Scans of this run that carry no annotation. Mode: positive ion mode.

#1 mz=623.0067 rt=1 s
[269.9316, 52]
[289.9413, 97]
[311.9458, 50]
[331.9527, 122]
[351.9601, 94]
[353.9554, 59]
[393.9701, 242]
[413.9752, 171]
[415.9712, 144]
[455.9863, 230]
[457.9830, 94]
[475.9950, 243]
[477.9884, 427]
[478.9949, 50]
[540.0060, 1000]
[541.0069, 139]
[558.0150, 358]
[559.0182, 53]

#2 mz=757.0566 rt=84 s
[135.0434, 66]
[136.0602, 814]
[263.9042, 59]
[272.9222, 63]
[350.8573, 58]
[373.9871, 65]
[455.9799, 70]
[486.8181, 65]
[540.7559, 62]
[567.7762, 61]
[570.7230, 55]
[574.9050, 74]
[604.0343, 65]
[621.9664, 93]
[622.0304, 1000]
[623.0335, 180]
[643.9997, 106]
[675.9804, 91]

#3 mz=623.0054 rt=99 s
[269.9333, 67]
[289.9408, 76]
[290.9274, 71]
[291.9385, 56]
[329.9563, 50]
[331.9524, 137]
[351.9578, 95]
[353.9511, 46]
[393.9693, 207]
[413.9756, 139]
[415.9724, 132]
[455.9872, 205]
[457.9827, 78]
[475.9928, 219]
[477.9887, 383]
[540.0065, 1000]
[541.0071, 126]
[558.0162, 371]

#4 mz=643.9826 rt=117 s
[113.0342, 862]
[254.9266, 732]
[258.9976, 611]
[284.9066, 695]
[341.8513, 1000]
[416.3229, 935]
[430.3719, 796]
[448.9513, 695]
[465.3817, 611]
[482.8997, 685]
[493.8869, 815]
[510.1647, 973]

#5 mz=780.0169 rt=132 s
[159.0256, 1000]
[326.8160, 86]
[464.8813, 59]
[481.3269, 59]
[495.9221, 57]
[512.8410, 57]
[556.7106, 54]
[558.7460, 72]
[596.8500, 61]
[602.0186, 56]
[618.6467, 68]
[622.0405, 118]
[630.9316, 65]
[644.0137, 91]
[648.3151, 92]
[681.5284, 65]
[738.9766, 59]
[767.9728, 114]

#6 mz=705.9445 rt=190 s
[153.0397, 66]
[290.0415, 55]
[319.1952, 54]
[363.9101, 51]
[403.2243, 54]
[425.8503, 67]
[473.7357, 55]
[501.8138, 51]
[509.4305, 82]
[549.3042, 54]
[589.9760, 61]
[591.7574, 52]
[602.0217, 265]
[602.4635, 88]
[622.0295, 163]
[644.0142, 1000]
[645.0106, 120]
[685.9492, 61]

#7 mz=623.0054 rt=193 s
[269.9362, 63]
[289.9420, 88]
[290.9273, 56]
[291.9398, 59]
[331.9501, 140]
[351.9588, 87]
[353.9522, 64]
[373.9627, 59]
[393.9685, 272]
[413.9733, 173]
[415.9713, 136]
[455.9875, 220]
[457.9826, 57]
[475.9936, 236]
[477.9879, 421]
[540.0052, 1000]
[541.0095, 130]
[558.0146, 358]

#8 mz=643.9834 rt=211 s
[218.9900, 507]
[270.8975, 529]
[301.0209, 550]
[321.9843, 614]
[347.0320, 743]
[358.7624, 500]
[381.8943, 1000]
[430.8871, 507]
[494.8459, 629]
[497.4574, 643]
[501.7513, 521]
[512.7963, 579]
[548.5236, 707]
[552.8554, 536]
[568.7793, 543]
[580.7554, 472]
[596.6514, 514]

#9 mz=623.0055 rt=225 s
[269.9374, 65]
[289.9404, 81]
[309.9504, 55]
[329.9552, 60]
[331.9500, 109]
[333.9485, 47]
[351.9582, 77]
[393.9690, 189]
[413.9756, 142]
[415.9717, 142]
[455.9861, 203]
[457.9835, 59]
[475.9910, 216]
[477.9897, 353]
[540.0049, 1000]
[541.0076, 125]
[558.0147, 333]
[559.0198, 50]

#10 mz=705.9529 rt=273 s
[187.0660, 61]
[289.9420, 55]
[469.2412, 61]
[470.8100, 86]
[506.0209, 73]
[511.7221, 78]
[541.7772, 89]
[582.7515, 69]
[599.9721, 64]
[602.0241, 112]
[605.8427, 56]
[644.0104, 1000]
[645.0006, 69]
[683.9776, 61]
[690.0026, 56]

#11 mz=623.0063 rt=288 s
[269.9359, 64]
[289.9429, 64]
[290.9252, 62]
[291.9387, 44]
[331.9504, 105]
[351.9586, 92]
[353.9589, 45]
[393.9700, 249]
[413.9756, 169]
[415.9699, 165]
[455.9866, 221]
[457.9835, 62]
[475.9935, 225]
[477.9879, 406]
[478.9875, 49]
[540.0055, 1000]
[541.0067, 118]
[558.0168, 323]

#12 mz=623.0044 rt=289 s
[269.9357, 52]
[289.9427, 67]
[290.9275, 55]
[291.9374, 51]
[329.9557, 48]
[331.9520, 123]
[351.9565, 73]
[393.9686, 187]
[413.9763, 154]
[415.9704, 149]
[455.9867, 254]
[457.9821, 81]
[475.9925, 265]
[477.9880, 448]
[478.9842, 59]
[540.0061, 1000]
[541.0079, 103]
[558.0163, 384]

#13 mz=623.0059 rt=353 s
[289.9413, 102]
[290.9242, 52]
[291.9352, 55]
[311.9471, 54]
[329.9540, 59]
[331.9529, 113]
[351.9601, 102]
[393.9696, 262]
[413.9769, 148]
[415.9712, 147]
[455.9846, 188]
[457.9809, 73]
[475.9910, 263]
[477.9879, 449]
[478.9879, 53]
[540.0060, 1000]
[541.0076, 167]
[558.0165, 320]

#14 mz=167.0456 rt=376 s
[103.0508, 135]
[114.9549, 141]
[115.0513, 89]
[132.9708, 105]
[133.0116, 576]
[134.0110, 355]
[150.0493, 109]
[150.9795, 90]
[151.0217, 1000]
[152.0180, 177]
[153.0270, 82]
[161.9869, 101]

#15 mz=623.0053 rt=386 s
[269.9340, 51]
[289.9416, 76]
[291.9367, 48]
[331.9523, 154]
[351.9603, 63]
[353.9533, 70]
[373.9634, 49]
[393.9697, 207]
[413.9755, 113]
[415.9726, 128]
[455.9879, 179]
[457.9869, 60]
[475.9929, 236]
[477.9880, 374]
[478.9889, 51]
[540.0048, 1000]
[541.0081, 115]
[558.0173, 315]

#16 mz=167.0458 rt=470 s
[104.9788, 48]
[105.0205, 48]
[115.0019, 131]
[133.0121, 773]
[134.0133, 91]
[135.0069, 60]
[149.0423, 106]
[151.0212, 1000]
[152.0212, 253]
[153.0240, 97]
[167.0497, 53]

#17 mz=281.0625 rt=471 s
[137.0428, 814]
[204.9393, 591]
[206.9212, 310]
[222.9526, 749]
[224.9339, 451]
[234.9225, 134]
[236.9329, 383]
[238.9069, 158]
[238.9646, 115]
[240.9613, 1000]
[241.9674, 137]
[242.9408, 389]
[250.9436, 129]
[252.9287, 465]
[258.9747, 502]
[259.9712, 155]
[260.9507, 409]
[266.9076, 158]

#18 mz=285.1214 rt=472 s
[110.0704, 257]
[120.0788, 214]
[137.0439, 1000]
[204.9415, 495]
[206.9230, 286]
[212.1151, 272]
[222.9552, 438]
[224.9322, 162]
[234.9141, 361]
[236.9330, 250]
[238.9131, 224]
[240.9621, 867]
[242.9576, 229]
[250.9490, 220]
[252.9270, 920]
[253.9314, 172]
[258.9749, 271]
[266.9044, 336]

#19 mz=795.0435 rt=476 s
[167.1126, 43]
[174.0522, 114]
[175.0530, 68]
[176.0665, 44]
[177.0602, 52]
[318.1388, 52]
[370.8691, 60]
[479.9542, 42]
[517.7617, 47]
[539.1720, 43]
[601.9999, 43]
[622.0345, 121]
[644.0192, 1000]
[645.0136, 87]
[666.8915, 42]
[710.9761, 48]
[711.9279, 55]
[713.9295, 55]

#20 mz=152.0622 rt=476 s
[95.0554, 47]
[107.0458, 1000]
[108.0519, 70]
[114.9519, 159]
[114.9908, 53]
[117.0556, 52]

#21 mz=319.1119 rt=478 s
[110.0969, 86]
[163.0514, 76]
[181.0766, 122]
[182.0838, 311]
[183.0852, 205]
[191.9510, 76]
[195.0892, 127]
[197.0688, 186]
[205.0572, 78]
[207.0937, 103]
[211.0835, 1000]
[212.0839, 121]
[230.0020, 96]
[240.9566, 100]
[241.0982, 102]
[243.0186, 75]
[247.0860, 178]
[301.1165, 133]

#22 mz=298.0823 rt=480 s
[119.0320, 155]
[136.0586, 1000]
[137.0628, 117]
[152.0552, 110]
[154.0911, 82]
[164.0908, 389]
[165.0958, 92]
[169.1169, 78]
[206.9233, 100]
[207.9289, 85]
[208.8971, 87]
[220.8742, 77]
[221.9057, 80]
[228.9087, 77]
[236.9344, 108]
[241.0492, 80]
[244.9476, 95]
[254.1248, 110]

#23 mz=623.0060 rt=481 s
[269.9340, 54]
[289.9398, 70]
[290.9263, 68]
[331.9519, 137]
[333.9486, 47]
[351.9575, 70]
[393.9719, 219]
[413.9746, 175]
[415.9725, 133]
[455.9869, 184]
[457.9839, 78]
[475.9923, 273]
[477.9892, 353]
[478.9869, 48]
[540.0052, 1000]
[541.0076, 131]
[558.0174, 349]
[559.0216, 53]

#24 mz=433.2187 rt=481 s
[112.0739, 59]
[137.0910, 44]
[182.1235, 46]
[193.1300, 55]
[221.1293, 50]
[222.1488, 144]
[223.1511, 64]
[242.0835, 43]
[249.1534, 181]
[260.0889, 47]
[267.1730, 129]
[287.0972, 47]
[306.0986, 49]
[387.1932, 1000]
[388.1787, 347]
[389.1833, 183]
[390.1761, 46]

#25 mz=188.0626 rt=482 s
[99.0238, 125]
[101.9637, 98]
[106.0620, 82]
[114.9352, 83]
[115.0607, 88]
[118.0618, 158]
[126.0281, 67]
[133.0118, 118]
[139.0433, 1000]
[140.0500, 117]
[144.0804, 120]
[144.9184, 89]
[151.0246, 100]
[152.0527, 285]
[165.0197, 95]
[169.0339, 370]
[170.0618, 749]
[172.0525, 112]

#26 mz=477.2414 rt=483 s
[163.1115, 58]
[191.1035, 93]
[266.1717, 54]
[276.1604, 57]
[294.1674, 368]
[295.1699, 146]
[312.1746, 93]
[339.2253, 66]
[386.1946, 75]
[414.1978, 86]
[418.1851, 58]
[432.2043, 1000]
[433.2052, 265]
[475.2503, 83]

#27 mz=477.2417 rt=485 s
[152.1083, 55]
[266.1768, 53]
[276.1540, 105]
[294.1644, 70]
[296.1835, 78]
[315.0853, 116]
[332.7747, 55]
[339.2203, 99]
[360.2984, 55]
[386.1994, 83]
[393.9836, 58]
[414.1920, 166]
[414.8753, 59]
[430.1832, 64]
[432.2060, 1000]
[433.2061, 290]
[434.2051, 64]
[442.1636, 57]

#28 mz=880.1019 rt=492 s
[98.9730, 54]
[169.0578, 45]
[245.0782, 70]
[259.1104, 1000]
[260.1179, 177]
[275.0802, 54]
[339.1588, 44]
[449.9004, 53]
[547.3364, 48]
[561.4374, 44]
[602.0108, 74]
[617.0629, 55]
[622.0342, 61]
[644.0129, 757]
[645.0104, 104]
[710.7826, 44]
[760.0745, 46]
[792.9237, 47]

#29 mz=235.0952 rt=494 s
[103.0557, 168]
[120.0775, 1000]
[121.0813, 162]
[129.0664, 122]
[132.9403, 134]
[144.0788, 156]
[145.0157, 117]
[148.9378, 101]
[162.0907, 186]
[166.9435, 376]
[180.9203, 115]
[183.9107, 97]
[184.9547, 323]
[185.9508, 133]
[194.9375, 144]
[203.9335, 172]
[204.9363, 135]
[212.9481, 117]

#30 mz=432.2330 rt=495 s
[102.9167, 73]
[137.0698, 1000]
[147.0588, 58]
[158.0085, 62]
[159.9781, 76]
[172.0483, 70]
[182.1269, 550]
[183.1260, 100]
[221.1609, 254]
[249.1575, 203]
[267.1739, 119]
[290.0906, 73]
[349.9653, 65]
[360.9991, 65]
[387.1939, 117]
[388.1853, 79]
[403.1383, 61]
[430.3310, 203]

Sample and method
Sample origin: Pseudoalteromonas sp.
Instrument: maXis
Extract: ethyl acetate
Medium: M1 agar
Treatment: monoculture (no partner)
Strain: CO325X
Title: Pseudoalteromonas sp. genome mining.
Tags: Pseudoalteromonas PKS NRPS
